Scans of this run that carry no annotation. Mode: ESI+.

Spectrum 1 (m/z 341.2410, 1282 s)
1) [339.264,999]
2) [107.064,700]
3) [320.175,551]
4) [105.067,528]
5) [296.165,505]
6) [141.100,494]
7) [267.955,494]
8) [142.066,482]
9) [322.244,482]
10) [263.242,402]
11) [278.954,402]
12) [325.147,379]
13) [63.902,368]
14) [325.031,368]
15) [324.309,356]
16) [325.236,299]
17) [327.105,287]
18) [281.094,276]
19) [325.939,253]
20) [294.961,195]
21) [337.278,195]
22) [301.015,184]
23) [297.135,115]
24) [279.083,103]
25) [298.183,103]

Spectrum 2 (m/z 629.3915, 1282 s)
1) [629.386,999]
2) [383.252,488]
3) [365.248,179]
4) [384.252,129]
5) [341.258,119]
6) [289.151,94]
7) [496.317,94]
8) [413.341,92]
9) [347.235,82]
10) [278.150,80]
11) [366.258,78]
12) [100.066,70]
13) [335.273,66]
14) [610.416,59]
15) [107.081,58]
16) [609.425,58]
17) [627.382,57]
18) [610.983,54]
19) [595.344,52]
20) [110.049,48]
21) [338.148,47]
22) [279.150,46]
23) [341.392,45]
24) [104.006,45]
25) [338.234,45]
26) [431.297,43]
27) [132.102,42]
28) [139.079,42]

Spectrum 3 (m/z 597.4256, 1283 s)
1) [353.243,999]
2) [354.245,261]
3) [466.321,160]
4) [101.060,115]
5) [325.247,115]
6) [338.190,57]
7) [339.192,56]
8) [385.191,45]
9) [355.211,40]
10) [281.210,39]
11) [449.309,39]
12) [336.238,37]
13) [326.247,36]
14) [335.241,36]
15) [351.252,35]
16) [537.266,35]
17) [327.261,32]
18) [381.153,31]
19) [262.225,30]

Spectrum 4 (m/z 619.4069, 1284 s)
1) [619.400,999]
2) [393.239,394]
3) [394.243,102]
4) [348.237,70]
5) [270.030,67]
6) [448.210,63]
7) [265.179,49]
8) [455.322,46]
9) [366.223,44]
10) [461.327,43]
11) [323.176,41]
12) [328.167,41]
13) [594.965,41]
14) [347.232,41]
15) [307.220,40]
16) [390.212,39]
17) [268.082,38]
18) [301.146,38]
19) [160.118,37]
20) [414.294,37]
21) [123.936,36]
22) [518.279,36]
23) [313.123,35]
24) [340.138,35]
25) [435.171,35]
26) [339.182,34]
27) [349.216,34]
28) [427.304,34]

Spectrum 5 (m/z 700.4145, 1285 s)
1) [317.265,999]
2) [299.266,475]
3) [109.031,311]
4) [521.331,234]
5) [503.313,220]
6) [127.040,212]
7) [316.122,185]
8) [641.384,185]
9) [362.152,172]
10) [318.289,166]
11) [343.185,161]
12) [426.309,153]
13) [644.456,153]
14) [357.131,148]
15) [387.253,148]
16) [474.186,148]
17) [322.715,142]
18) [300.255,140]
19) [283.182,134]
20) [315.068,134]
21) [453.318,132]
22) [633.388,132]
23) [281.139,129]
24) [330.197,129]
25) [404.122,129]
26) [400.361,126]
27) [698.369,126]
28) [398.001,124]

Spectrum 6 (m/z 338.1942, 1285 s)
1) [254.137,999]
2) [277.137,902]
3) [287.253,722]
4) [303.241,597]
5) [109.084,569]
6) [102.029,555]
7) [286.126,527]
8) [131.054,513]
9) [289.136,513]
10) [140.987,500]
11) [254.309,500]
12) [276.213,500]
13) [299.154,486]
14) [151.098,444]
15) [319.169,430]
16) [115.048,416]
17) [304.233,402]
18) [90.038,277]
19) [290.118,250]
20) [122.923,194]
21) [254.840,180]
22) [336.337,180]
23) [255.903,167]
24) [301.796,139]
25) [287.071,125]
26) [275.185,97]
27) [278.244,83]
28) [292.721,83]

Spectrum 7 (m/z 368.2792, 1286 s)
1) [116.067,999]
2) [368.281,723]
3) [366.289,630]
4) [322.281,417]
5) [106.059,200]
6) [271.092,200]
7) [323.291,179]
8) [109.117,165]
9) [141.105,165]
10) [352.319,165]
11) [107.089,162]
12) [354.228,155]
13) [271.230,145]
14) [344.204,145]
15) [103.061,141]
16) [351.238,138]
17) [267.141,134]
18) [350.272,134]
19) [346.162,131]
20) [121.059,127]
21) [354.119,127]
22) [327.289,124]
23) [366.423,124]
24) [105.068,121]
25) [353.267,117]
26) [254.002,114]
27) [321.066,100]
28) [325.070,93]

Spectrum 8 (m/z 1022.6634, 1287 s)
1) [323.232,999]
2) [436.316,494]
3) [700.421,454]
4) [453.288,437]
5) [454.318,437]
6) [452.270,426]
7) [358.261,403]
8) [567.403,375]
9) [679.409,363]
10) [589.346,352]
11) [619.406,346]
12) [555.329,312]
13) [281.135,301]
14) [337.251,301]
15) [559.224,289]
16) [428.255,278]
17) [266.851,272]
18) [314.230,272]
19) [328.190,267]
20) [521.327,261]
21) [542.226,261]
22) [654.198,261]
23) [469.303,255]
24) [644.179,250]
25) [651.417,250]
26) [361.107,244]
27) [370.124,244]
28) [383.239,238]

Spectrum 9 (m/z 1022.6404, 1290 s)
1) [1022.643,999]
2) [342.229,342]
3) [592.180,310]
4) [821.678,301]
5) [426.223,268]
6) [341.240,264]
7) [395.253,264]
8) [666.488,250]
9) [499.213,245]
10) [765.146,245]
11) [406.299,240]
12) [908.441,227]
13) [286.005,217]
14) [396.252,213]
15) [408.967,213]
16) [815.404,213]
17) [394.280,208]
18) [343.372,199]
19) [442.242,199]
20) [595.207,199]
21) [724.439,194]
22) [773.001,194]
23) [594.437,190]
24) [438.283,185]
25) [588.222,185]
26) [709.332,185]
27) [801.310,185]
28) [245.195,180]

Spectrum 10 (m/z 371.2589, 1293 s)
1) [336.258,999]
2) [352.280,929]
3) [353.276,694]
4) [130.092,546]
5) [283.261,524]
6) [302.125,411]
7) [133.112,397]
8) [325.245,354]
9) [301.059,347]
10) [91.061,340]
11) [269.196,340]
12) [340.275,340]
13) [323.302,312]
14) [105.062,305]
15) [313.249,305]
16) [354.302,305]
17) [270.054,298]
18) [325.155,298]
19) [335.288,290]
20) [338.259,283]
21) [300.112,269]
22) [369.403,269]
23) [118.109,262]
24) [355.260,255]
25) [263.168,248]
26) [264.163,248]
27) [292.221,241]
28) [369.081,234]

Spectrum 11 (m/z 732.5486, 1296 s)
1) [715.511,999]
2) [349.261,443]
3) [291.203,336]
4) [407.310,297]
5) [716.524,253]
6) [451.193,211]
7) [117.084,202]
8) [465.340,202]
9) [523.309,196]
10) [324.111,187]
11) [501.303,187]
12) [581.408,181]
13) [438.209,178]
14) [730.403,178]
15) [120.042,155]
16) [368.331,155]
17) [393.069,155]
18) [406.291,152]
19) [418.157,152]
20) [302.099,149]
21) [717.521,146]
22) [327.163,143]
23) [697.488,143]
24) [344.166,134]
25) [366.209,134]
26) [477.241,134]
27) [329.324,131]
28) [713.456,131]

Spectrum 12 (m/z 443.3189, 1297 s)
1) [295.223,999]
2) [285.132,975]
3) [424.292,916]
4) [317.232,773]
5) [408.301,749]
6) [105.068,678]
7) [430.225,654]
8) [366.292,630]
9) [406.333,630]
10) [95.082,595]
11) [257.186,583]
12) [271.092,559]
13) [344.196,559]
14) [324.146,547]
15) [441.169,547]
16) [93.064,535]
17) [321.087,535]
18) [106.091,511]
19) [294.240,488]
20) [363.182,488]
21) [294.141,476]
22) [311.126,476]
23) [266.202,464]
24) [342.281,464]
25) [346.162,464]
26) [381.098,464]
27) [412.194,464]
28) [425.276,464]

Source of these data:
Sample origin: Bacillus
Acquired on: micrOTOF-Q II
Insecticidal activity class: C
Method: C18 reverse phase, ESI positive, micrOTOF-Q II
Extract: ethyl acetate
Setting: marine, Antarctica
Medium: A1 liquid medium
Material: bacterial culture extract
Project: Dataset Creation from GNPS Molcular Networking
